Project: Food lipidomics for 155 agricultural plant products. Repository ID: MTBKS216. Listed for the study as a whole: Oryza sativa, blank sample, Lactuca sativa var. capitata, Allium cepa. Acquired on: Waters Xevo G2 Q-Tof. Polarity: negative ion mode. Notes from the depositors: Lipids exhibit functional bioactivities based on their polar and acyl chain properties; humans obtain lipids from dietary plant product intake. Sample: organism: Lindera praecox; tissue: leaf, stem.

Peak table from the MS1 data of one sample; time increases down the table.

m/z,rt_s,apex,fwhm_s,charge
257.821,105,2.1e2,4,-
699.368,105,1.9e2,1,-
674.208,106,4.9e2,2,-
275.153,106,2.5e2,2,-
320.713,106,3.4e2,3,-
279.232,106,4.7e2,3,-
691.207,106,3.9e2,3,-
121.039,106,3.7e2,3,-
323.227,106,3.6e2,4,-
630.214,106,2.4e2,3,-
693.224,106,1.6e2,3,-
219.849,106,7.3e2,2,-
539.341,106,2.1e2,3,-
109.041,107,3.7e2,2,-
612.327,107,3.9e2,3,-
597.312,108,6.4e2,3,-
339.201,108,4.5e2,5,-
509.294,108,4.4e2,5,-
134.036,108,2.5e2,2,-
561.329,109,5.3e2,3,-
160.840,109,2.5e2,3,-
488.286,109,1.7e2,3,-
101.934,109,1.3e2,4,-
301.150,110,2.6e2,5,-
320.720,110,1.9e2,6,-
674.211,110,7.5e2,6,-
675.222,110,6.3e2,6,-
1115.496,110,4.8e2,3,-
142.883,110,2.3e2,4,-
347.219,110,2.3e2,6,-
675.210,111,5.7e2,7,-
689.208,111,4.0e2,3,-
653.364,111,1.8e2,4,-
699.383,112,7.0e2,3,-
648.230,112,3.4e2,7,-
1180.475,112,2.0e2,4,-
144.921,112,1.5e2,6,-
627.213,112,4.4e2,6,-
678.225,112,3.8e2,7,-
722.268,112,2.4e2,4,-
1259.455,113,8.2e2,5,-
1271.456,113,4.1e2,3,-
1274.461,114,1.9e2,4,-
965.468,115,6.3e2,4,-
1067.525,115,2.0e2,2,-
671.468,115,1.9e2,6,-
199.804,116,4.6e2,2,-
197.815,116,3.4e2,6,-
317.178,116,1.9e2,3,-
167.875,117,3.5e2,3,-
160.842,117,2.8e2,2,-
107.023,117,2.0e2,2,-
591.260,117,1.8e2,2,-
405.146,117,1.6e2,2,-
158.976,117,8.2e2,7,-
964.486,117,5.0e2,4,-
195.807,117,5.1e2,3,-
447.095,117,4.8e2,8,-
449.162,117,2.2e2,2,-
210.946,117,1.4e2,4,-
871.478,118,2.3e2,3,-
753.150,118,1.5e2,1,-
625.293,118,5.5e2,3,-
475.105,118,3.4e2,2,-
938.564,118,2.5e2,3,-
752.158,118,1.9e2,2,-
749.166,118,3.4e2,2,-
637.341,119,1.8e2,2,-
626.291,119,5.3e2,3,-
751.143,119,3.4e2,2,-
886.480,119,1.5e2,3,-
142.883,119,1.4e2,4,-
530.315,120,1.9e2,3,-
197.809,120,5.2e2,6,-
831.389,120,2.9e2,3,-
136.049,120,1.8e2,2,-
523.345,120,2.6e2,4,-
746.451,120,2.5e2,2,-
130.041,121,4.2e2,2,-
199.803,121,2.3e2,3,-
831.368,121,3.4e2,4,-
142.879,121,2.3e2,2,-
566.346,121,6.0e2,4,-
144.883,121,2.7e2,4,-
134.035,121,2.2e2,2,-
327.158,121,8.0e2,1,-
219.846,121,6.5e2,2,-
328.169,121,3.0e2,1,-
102.950,121,1.5e2,2,-
191.020,122,2.5e2,1,-
101.932,122,2.3e2,2,-
634.313,122,7.2e2,1,-
107.024,122,2.4e2,2,-
221.843,122,5.4e2,13,-
713.402,122,3.2e2,3,-
320.713,122,2.7e2,3,-
871.464,122,2.3e2,5,-
541.330,122,2.1e2,2,-
658.412,123,5.9e2,3,-
607.252,123,2.9e2,2,-
747.463,123,1.8e2,3,-
106.039,123,2.7e2,1,-
567.353,124,2.1e2,4,-
257.812,124,2.4e2,2,-
223.843,124,2.0e2,3,-
191.020,124,1.6e2,1,-
744.456,124,2.8e2,2,-
659.396,124,2.5e2,2,-
872.463,124,1.8e2,1,-
725.402,125,2.6e2,3,-
742.397,125,2.2e2,2,-
730.397,125,1.6e2,4,-
195.812,125,4.2e2,15,-
121.041,125,2.2e2,2,-
625.334,125,7.4e2,3,1
566.341,125,3.7e2,3,-
273.146,125,3.1e2,2,-
686.184,126,4.5e2,1,-
447.097,126,3.4e2,6,-
144.925,126,2.2e2,2,-
255.825,126,1.9e2,2,-
810.495,126,1.9e2,3,-
302.155,126,4.1e2,2,-
810.478,126,2.8e2,3,-
537.330,126,5.4e2,2,-
134.037,126,4.0e2,3,-
607.265,126,2.3e2,3,-
449.299,126,1.4e2,2,-
200.859,127,2.3e2,1,-
650.211,127,4.5e2,3,-
408.160,127,2.3e2,3,-
257.823,127,3.2e2,2,-
626.333,127,2.9e2,1,-
608.269,127,1.7e2,2,-
613.226,127,3.0e2,4,-
586.342,127,2.4e2,4,-
607.256,127,2.2e2,2,-
768.442,128,7.8e2,3,-
744.446,128,5.6e2,4,-
657.217,128,3.4e2,2,-
871.498,128,2.7e2,4,-
696.471,128,2.6e2,2,-
199.800,128,1.3e2,5,-
686.396,128,3.1e2,4,-
101.937,128,2.8e2,2,-
121.036,128,1.7e2,2,-
109.041,128,5.5e2,3,-
450.101,128,4.5e2,3,-
303.189,128,3.0e2,4,-
299.202,128,2.5e2,2,-
447.088,128,2.4e2,2,-
539.342,128,1.8e2,4,-
872.485,128,1.4e2,3,-
187.863,128,1.4e2,3,-
326.243,128,5.2e2,4,-
769.453,128,2.2e2,2,-
257.820,128,1.8e2,4,-
158.975,129,7.0e2,5,-
805.505,129,3.8e2,4,-
656.389,129,3.1e2,5,-
602.343,129,2.5e2,6,-
449.286,129,1.4e2,4,-
690.243,130,7.2e2,3,-
601.348,130,1.8e2,2,-
287.201,130,4.3e2,4,-
320.714,130,2.9e2,7,-
787.233,130,2.2e2,6,-
713.272,131,1.4e2,5,-
600.353,131,5.4e2,4,-
691.246,131,3.4e2,2,-
665.219,132,3.4e2,3,-
146.966,132,1.9e2,3,-
327.155,132,7.9e2,5,-
628.359,132,4.8e2,2,-
497.295,132,4.1e2,4,-
160.844,132,1.4e2,3,-
662.336,133,7.5e2,4,-
197.807,133,6.0e2,3,-
219.846,133,5.0e2,5,-
636.335,134,5.1e2,3,-
199.808,134,2.6e2,3,-
159.977,134,1.7e2,5,-
158.976,134,8.1e2,4,-
591.267,134,6.0e2,5,-
749.484,134,2.0e2,2,-
221.844,134,3.6e2,2,-
724.443,134,5.6e2,5,-
659.243,134,3.9e2,3,-
199.802,135,4.9e2,2,-
346.213,135,6.4e2,1,-
514.092,135,3.0e2,1,-
512.088,135,2.9e2,4,-
255.820,135,1.7e2,3,-
197.810,135,6.4e2,4,-
478.117,135,5.9e2,4,-
652.223,135,4.2e2,4,-
688.194,135,3.6e2,4,-
477.129,135,2.5e2,4,-
144.923,135,1.5e2,9,-
516.092,135,1.4e2,5,-
650.223,136,7.1e2,4,-
195.814,136,4.9e2,5,-
686.198,136,3.2e2,3,-
302.151,137,7.6e2,5,-
702.199,137,6.4e2,5,-
144.880,137,2.4e2,8,-
610.378,138,8.1e2,5,-
660.417,138,7.9e2,5,-
516.251,139,5.6e2,6,-
121.040,139,2.6e2,4,-
1283.470,140,6.0e2,5,-
1205.511,140,3.7e2,5,1
770.461,141,7.0e2,5,1
144.886,141,1.7e2,8,-
1247.532,142,7.2e2,5,-
168.989,142,2.4e2,4,-
1285.442,142,5.3e2,5,-
654.269,142,3.0e2,7,-
655.261,142,1.9e2,7,-
273.154,142,1.7e2,7,-
561.248,142,1.5e2,9,-
676.432,143,3.2e2,4,-
322.715,143,2.9e2,8,-
177.904,143,1.7e2,5,-
437.266,144,4.5e2,4,-
1219.490,144,3.6e2,5,-
219.843,144,3.3e2,7,-
320.717,144,2.8e2,7,-
144.879,144,2.8e2,4,-
377.139,145,6.8e2,4,-
658.410,145,6.2e2,3,1
396.114,145,3.1e2,4,-
870.504,145,2.4e2,4,-
612.336,145,7.3e2,3,-
782.469,145,6.0e2,4,-
627.235,145,5.3e2,7,-
107.029,145,1.8e2,4,-
539.342,146,2.9e2,6,-
671.463,146,2.4e2,4,-
783.456,146,2.8e2,4,-
673.250,147,4.4e2,3,-
569.420,147,6.8e2,5,-
560.236,147,3.6e2,3,-
1129.617,147,2.1e2,4,-
134.036,147,1.7e2,5,-
567.370,149,5.6e2,3,-
613.241,149,4.9e2,4,-
324.714,149,2.2e2,4,-
544.438,149,1.9e2,5,-
628.243,149,1.6e2,8,-
180.842,149,6.2e2,3,-
737.182,149,2.2e2,5,-
563.427,149,3.4e2,2,-
565.354,150,4.0e2,2,-
762.256,150,2.3e2,4,-
219.845,150,6.8e2,1,-
195.810,150,6.1e2,5,-
148.052,150,2.0e2,4,-
662.396,150,2.0e2,2,-
447.099,150,1.5e2,2,-
439.343,151,4.9e2,2,-
869.510,151,3.5e2,1,-
653.373,151,1.8e2,2,-
427.384,151,4.4e2,2,-
671.449,151,4.1e2,1,-
221.842,151,3.7e2,2,-
637.421,151,3.3e2,2,-
162.842,151,2.9e2,1,-
320.710,151,2.7e2,2,-
768.428,151,1.4e2,2,-
107.024,151,2.3e2,3,-
307.228,152,5.7e2,4,-
367.231,152,2.7e2,1,-
1126.595,152,1.3e2,3,-
1128.607,152,4.6e2,3,-
142.883,152,2.5e2,4,-
197.809,152,5.6e2,4,-
540.345,152,4.6e2,4,-
439.287,152,2.4e2,2,-
116.929,152,1.7e2,3,-
539.335,153,5.3e2,3,-
647.430,153,4.2e2,2,-
868.498,153,2.8e2,1,-
695.462,153,2.3e2,5,1
652.418,153,6.4e2,3,1
493.352,153,3.3e2,3,-
722.458,153,2.6e2,5,-
637.384,153,2.2e2,2,-
109.041,153,5.6e2,4,-
1104.598,153,4.4e2,3,-
589.443,153,4.0e2,1,-
320.720,154,2.1e2,4,-
106.044,154,1.8e2,2,-
559.343,154,4.9e2,2,-
646.421,154,4.8e2,4,-
324.712,154,1.4e2,2,-
123.058,154,4.2e2,1,-
841.480,155,2.9e2,3,-
257.820,155,2.8e2,4,-
477.353,155,2.4e2,3,-
746.445,155,1.8e2,2,-
199.807,155,1.4e2,2,-
322.715,155,2.8e2,4,-
148.051,155,2.1e2,2,-
805.505,155,2.1e2,4,-
843.475,155,1.7e2,2,-
671.483,155,4.2e2,2,-
144.923,155,1.4e2,2,-
1104.585,156,3.0e2,1,-
610.369,156,2.5e2,2,-
690.413,156,1.7e2,3,-
299.205,156,1.6e2,3,-
851.504,156,4.0e2,4,-
291.269,156,3.8e2,4,-
869.507,156,1.6e2,3,-
748.480,156,1.5e2,4,-
107.025,156,1.5e2,6,-
478.141,157,5.9e2,4,-
436.180,157,3.9e2,3,-
447.087,157,2.7e2,2,-
854.514,157,1.5e2,3,-
872.522,157,4.6e2,6,-
514.111,157,3.6e2,4,-
436.190,157,2.7e2,4,-
538.138,157,2.2e2,4,-
437.189,158,1.6e2,3,-
109.042,159,5.4e2,7,-
841.495,159,2.2e2,3,-
568.368,159,7.3e2,5,-
671.455,159,4.2e2,5,-
136.053,159,2.4e2,4,-
255.820,160,1.7e2,4,-
546.419,160,6.6e2,5,-
134.896,160,1.6e2,5,-
868.503,160,4.5e2,2,-
695.467,160,4.3e2,4,-
191.019,160,2.7e2,3,-
614.480,161,3.6e2,3,-
380.161,161,3.5e2,2,-
219.848,161,6.6e2,6,-
379.153,161,6.5e2,3,-
672.455,161,2.1e2,5,-
1104.597,161,5.3e2,5,-
671.467,161,3.5e2,2,-
951.559,162,4.5e2,6,-
693.434,162,1.7e2,7,-
501.392,162,1.6e2,2,-
336.263,162,6.8e2,2,-
985.523,162,2.2e2,2,-
408.155,162,2.7e2,3,-
968.552,162,2.3e2,4,-
106.038,163,3.7e2,1,-
1014.547,163,8.1e2,2,-
459.341,163,4.9e2,2,-
197.809,163,4.6e2,3,-
525.356,163,4.3e2,3,-
447.089,163,4.2e2,2,-
107.024,163,2.9e2,1,-
199.805,163,1.9e2,2,-
1003.534,163,1.6e2,3,-
987.546,163,4.5e2,3,-
1013.564,163,3.5e2,3,-
477.362,163,3.5e2,2,-
219.842,163,7.1e2,5,-
253.215,163,4.6e2,3,-
523.343,163,2.5e2,2,-
998.570,164,4.9e2,2,1
952.567,164,3.8e2,1,-
553.429,164,3.4e2,2,-
101.933,164,2.5e2,1,-
990.541,164,1.4e2,1,-
988.542,164,2.5e2,1,-
160.848,164,1.4e2,2,-
703.397,164,3.0e2,3,-
1088.591,164,2.6e2,2,-
524.355,164,2.5e2,2,-
695.459,164,2.5e2,2,-
691.424,164,1.8e2,2,-
431.354,164,1.7e2,2,-
752.438,165,4.1e2,2,-
995.560,165,2.2e2,2,-
119.025,165,1.5e2,5,-
989.530,165,1.4e2,2,-
646.413,165,2.6e2,1,-
322.717,165,1.5e2,3,-
1012.538,165,1.4e2,2,-
886.537,165,3.5e2,4,-
672.472,165,2.6e2,2,-
664.416,165,1.9e2,2,-
572.433,165,5.2e2,2,-
421.275,165,4.9e2,3,-
1014.581,165,2.0e2,2,-
182.837,166,3.7e2,2,-
200.863,166,1.4e2,2,-
437.357,167,4.6e2,4,-
999.582,167,3.7e2,2,-
109.040,167,7.1e2,3,-
848.520,167,3.5e2,3,-
144.926,167,1.9e2,2,-
838.504,167,5.7e2,2,-
